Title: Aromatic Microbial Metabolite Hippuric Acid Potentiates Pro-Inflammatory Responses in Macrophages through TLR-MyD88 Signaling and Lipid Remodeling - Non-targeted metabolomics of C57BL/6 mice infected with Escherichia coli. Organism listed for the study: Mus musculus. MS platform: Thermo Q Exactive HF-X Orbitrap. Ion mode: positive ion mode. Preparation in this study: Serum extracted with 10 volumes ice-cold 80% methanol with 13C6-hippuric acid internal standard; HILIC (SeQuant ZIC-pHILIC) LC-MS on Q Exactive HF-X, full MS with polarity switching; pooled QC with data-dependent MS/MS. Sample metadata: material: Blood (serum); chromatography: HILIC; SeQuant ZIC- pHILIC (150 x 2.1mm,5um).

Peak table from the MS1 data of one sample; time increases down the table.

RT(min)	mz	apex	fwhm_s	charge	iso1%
6.74	250.0514	5.3e5	80	-	-
6.74	367.1606	4.7e5	14	-	-
6.74	222.1258	3.4e5	23	-	-
6.74	287.2221	1.5e5	90	-	-
6.74	88.0395	1.3e5	20	-	-
6.74	156.0800	1.2e5	25	-	-
6.74	240.1712	1.0e5	16	-	-
6.76	155.0692	4.0e6	19	-	-
6.76	109.0636	4.0e6	8	-	-
6.76	130.1593	2.6e6	16	-	-
6.76	201.0528	6.8e5	20	-	-
6.76	140.0446	4.4e5	17	-	-
6.76	156.0876	2.7e5	17	-	-
6.76	111.0594	1.7e5	18	-	-
6.76	90.0553	1.2e5	30	-	-
6.76	204.1600	1.1e5	23	-	-
6.78	158.0683	4.0e6	11	-	-
6.78	91.0400	4.5e5	19	-	-
6.78	156.0575	1.9e5	14	-	-
6.78	156.0609	1.4e5	18	-	-
6.78	181.0864	1.2e5	11	-	-
6.78	283.1656	1.2e5	12	-	-
6.78	121.0652	1.1e5	46	-	-
6.78	85.0399	1.1e5	11	-	-
6.80	156.0763	7.1e5	18	-	-
6.80	120.0658	2.6e5	50	-	-
6.80	212.0799	2.5e5	20	-	-
6.80	130.0502	2.4e5	24	-	-
6.80	333.1694	2.4e5	35	-	-
6.80	156.0564	2.3e5	20	-	-
6.80	261.0191	1.8e5	16	-	-
6.80	429.0893	1.4e5	25	-	-
6.80	195.0657	1.2e5	121	-	-
6.80	123.0556	1.2e5	47	-	-
6.80	300.1446	1.2e5	7	-	-
6.80	166.0867	1.0e5	36	-	-
6.81	212.0901	1.2e6	34	-	-
6.81	156.0688	7.9e5	11	-	-
6.81	137.0455	5.1e5	17	-	-
6.81	156.0769	3.5e5	20	-	-
